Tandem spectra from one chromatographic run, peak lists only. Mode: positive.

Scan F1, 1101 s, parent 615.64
M/Z|abundance
289.38|71
315.52|45
333.26|46
335.29|90
337.33|75
475.53|64
477.49|52
491.57|98
505.63|61
517.56|94
523.59|277
531.65|60
541.63|156
545.65|59
557.67|57
559.57|113
579.53|54
597.69|1000

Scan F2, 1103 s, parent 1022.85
M/Z|abundance
331.18|46
429.34|53
443.43|82
449.40|484
513.43|52
515.46|66
531.45|68
603.65|69
621.54|396
635.58|52
639.53|770
653.66|89
657.61|864
671.63|126
741.65|505
937.83|682
955.76|1000
973.69|66

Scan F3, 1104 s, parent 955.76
M/Z|abundance
309.21|30
327.42|30
425.50|56
443.59|37
445.60|35
449.40|49
451.45|25
497.47|103
515.55|71
545.41|31
577.78|79
603.44|31
621.59|158
635.67|62
639.63|243
741.76|366
767.58|36
937.75|1000

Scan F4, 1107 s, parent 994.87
M/Z|abundance
331.30|40
429.45|49
431.30|70
443.35|86
449.40|481
515.39|77
531.37|54
595.51|51
603.50|62
621.63|399
639.51|813
657.53|1000
671.64|46
713.64|511
891.76|49
909.68|573
927.73|872
945.60|132

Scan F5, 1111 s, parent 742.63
M/Z|abundance
349.27|14
389.21|11
407.34|15
429.42|12
447.47|11
449.29|161
461.39|71
487.55|10
531.33|18
621.64|32
639.51|135
657.52|776
675.49|1000
689.58|32
693.56|14
707.31|30

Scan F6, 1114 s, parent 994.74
M/Z|abundance
429.36|52
443.46|61
449.36|460
513.51|40
515.43|98
531.41|63
595.61|52
601.31|39
603.56|68
621.62|360
639.54|861
657.52|1000
671.60|49
713.65|486
909.69|598
927.15|57
927.79|748
945.77|74

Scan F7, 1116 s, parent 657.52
M/Z|abundance
291.09|55
293.33|71
331.30|42
425.57|44
431.31|27
443.43|103
449.49|78
495.34|30
515.26|28
531.46|57
533.33|29
577.58|37
595.23|37
603.19|38
603.83|34
613.60|65
621.51|165
639.52|1000

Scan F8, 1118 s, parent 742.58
M/Z|abundance
349.33|14
407.31|17
447.40|13
449.33|168
461.43|51
531.44|14
621.58|24
639.52|131
657.50|771
671.41|11
675.50|1000
689.62|34
693.52|12
707.45|26

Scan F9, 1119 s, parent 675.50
M/Z|abundance
265.20|46
331.27|25
349.20|17
405.29|64
407.27|14
431.38|22
447.38|16
449.38|87
461.42|64
487.48|24
497.35|21
513.38|16
515.39|67
531.29|20
603.63|33
621.51|115
639.53|268
657.58|1000

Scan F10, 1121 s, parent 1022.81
M/Z|abundance
331.28|65
425.45|51
429.48|74
443.42|66
449.41|440
463.40|57
515.46|66
531.38|74
603.53|67
621.62|425
639.61|771
653.48|91
657.52|913
671.69|99
741.67|500
937.72|717
955.68|1000
973.75|97

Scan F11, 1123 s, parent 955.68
M/Z|abundance
305.64|23
319.31|34
329.27|17
403.46|56
425.47|116
443.46|25
497.44|25
545.74|38
575.86|25
591.51|20
603.74|64
613.34|26
621.65|262
639.63|128
657.71|118
671.40|18
741.69|279
937.82|1000

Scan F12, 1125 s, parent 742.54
M/Z|abundance
349.20|19
407.37|24
447.34|11
449.36|152
461.48|41
621.59|30
639.55|127
657.57|706
675.49|1000
689.51|36
693.53|15
707.09|14
707.71|14

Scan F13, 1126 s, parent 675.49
M/Z|abundance
265.25|40
331.16|27
349.25|18
387.38|23
405.32|39
443.39|17
447.52|14
449.36|122
461.50|74
479.48|16
487.47|18
489.57|16
497.29|14
515.56|76
603.60|31
621.53|129
639.53|298
657.53|1000

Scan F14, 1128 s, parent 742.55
M/Z|abundance
349.31|16
389.37|11
407.39|17
443.52|13
447.49|10
449.37|132
461.36|51
487.48|12
531.30|17
621.61|18
639.49|107
657.52|737
671.38|16
675.46|1000
689.46|30
693.58|15
707.44|19

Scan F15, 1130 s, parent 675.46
M/Z|abundance
265.25|49
331.35|30
349.29|24
387.23|28
405.28|41
431.30|25
447.48|14
449.44|132
461.51|66
479.30|14
487.51|13
497.49|29
515.44|89
531.32|17
603.60|37
621.62|122
639.54|286
657.57|1000

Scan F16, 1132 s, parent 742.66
M/Z|abundance
349.35|19
407.32|15
449.40|111
461.44|39
487.47|10
531.31|11
621.57|13
639.64|103
657.52|644
671.41|12
675.49|1000
689.41|35
707.54|28

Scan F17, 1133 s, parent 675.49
M/Z|abundance
265.11|71
321.17|17
349.34|20
387.30|19
405.30|49
443.43|18
447.49|16
449.32|128
461.34|71
469.53|16
479.29|17
497.52|28
513.37|24
515.48|93
603.50|21
621.59|130
639.60|314
657.52|1000

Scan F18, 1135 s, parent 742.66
M/Z|abundance
349.31|12
407.36|13
449.38|116
461.44|26
621.53|17
639.59|99
657.50|633
675.49|1000
689.49|30
707.34|31

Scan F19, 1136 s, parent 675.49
M/Z|abundance
265.25|61
331.24|17
405.35|39
407.48|19
413.45|16
431.50|24
449.39|126
461.48|78
469.32|17
479.54|18
487.37|18
497.45|19
513.55|21
515.52|71
603.65|35
621.57|165
639.62|304
657.54|1000

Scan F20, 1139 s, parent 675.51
M/Z|abundance
265.23|44
293.36|15
331.30|14
349.26|17
387.39|24
405.32|49
431.41|14
449.30|93
461.43|60
469.39|14
487.45|19
497.50|27
513.57|22
515.40|69
603.67|31
621.60|136
639.58|303
657.60|1000

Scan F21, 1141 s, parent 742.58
M/Z|abundance
349.21|14
407.39|14
449.36|107
461.35|34
621.59|24
639.53|96
657.49|611
675.49|1000
689.62|33
707.39|31

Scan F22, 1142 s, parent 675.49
M/Z|abundance
265.28|49
321.19|20
331.39|34
387.25|18
405.33|51
431.33|20
435.47|17
449.46|125
461.37|50
479.45|22
487.44|18
497.52|21
513.34|19
515.38|67
603.62|52
621.54|106
639.48|293
657.54|1000

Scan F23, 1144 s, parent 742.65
M/Z|abundance
349.23|19
407.41|13
449.30|133
461.51|37
487.38|11
531.31|16
621.56|20
639.62|102
657.53|694
675.51|1000
689.48|40
707.32|25

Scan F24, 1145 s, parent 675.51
M/Z|abundance
265.24|45
331.23|22
349.32|23
405.29|47
407.35|12
413.37|27
431.45|16
447.50|20
449.33|109
461.45|79
487.46|12
497.38|13
513.53|17
515.50|72
603.53|34
621.58|113
639.60|275
657.53|1000

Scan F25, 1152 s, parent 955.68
M/Z|abundance
403.38|26
425.63|40
449.46|39
451.59|23
473.51|20
479.86|22
515.34|39
545.89|26
547.39|28
621.69|150
639.54|174
657.51|76
671.63|28
727.56|33
741.61|371
767.61|25
937.77|1000
938.37|41

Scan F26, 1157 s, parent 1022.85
M/Z|abundance
429.41|49
431.37|58
443.47|72
449.41|462
497.50|50
515.46|73
595.68|70
603.49|76
621.53|454
635.59|63
639.50|841
653.56|91
657.54|1000
671.64|118
741.57|518
937.73|691
955.65|915
973.84|102

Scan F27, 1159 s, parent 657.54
M/Z|abundance
251.22|60
331.29|102
365.33|54
371.43|62
373.15|51
385.43|55
389.29|76
409.47|72
425.42|54
429.45|70
449.32|111
487.65|57
513.43|102
531.62|60
595.55|160
613.70|207
621.64|222
639.61|1000

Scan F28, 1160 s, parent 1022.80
M/Z|abundance
331.28|58
429.35|65
431.26|61
443.45|85
449.39|425
513.46|66
515.50|87
603.53|70
621.58|447
635.55|53
639.58|895
653.67|96
657.60|1000
671.63|168
741.59|562
937.69|746
955.77|988
973.82|133

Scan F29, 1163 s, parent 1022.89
M/Z|abundance
425.44|59
429.39|75
431.45|61
443.40|95
449.42|511
515.45|72
531.42|58
603.54|67
621.59|440
639.58|901
653.56|99
657.52|1000
671.54|130
741.69|569
919.64|75
937.80|825
955.75|993
973.78|104

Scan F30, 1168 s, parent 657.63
M/Z|abundance
203.04|31
302.94|59
331.37|33
387.46|35
399.49|37
429.35|91
443.56|102
449.56|66
451.72|42
469.32|59
513.68|65
531.45|85
577.62|33
579.63|41
603.49|61
613.49|81
621.62|158
639.67|1000

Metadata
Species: Celastrus orbiculatus
Acquired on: Thermo LTQ
Project: 20200424 Celastrace orbiculatus CBNU
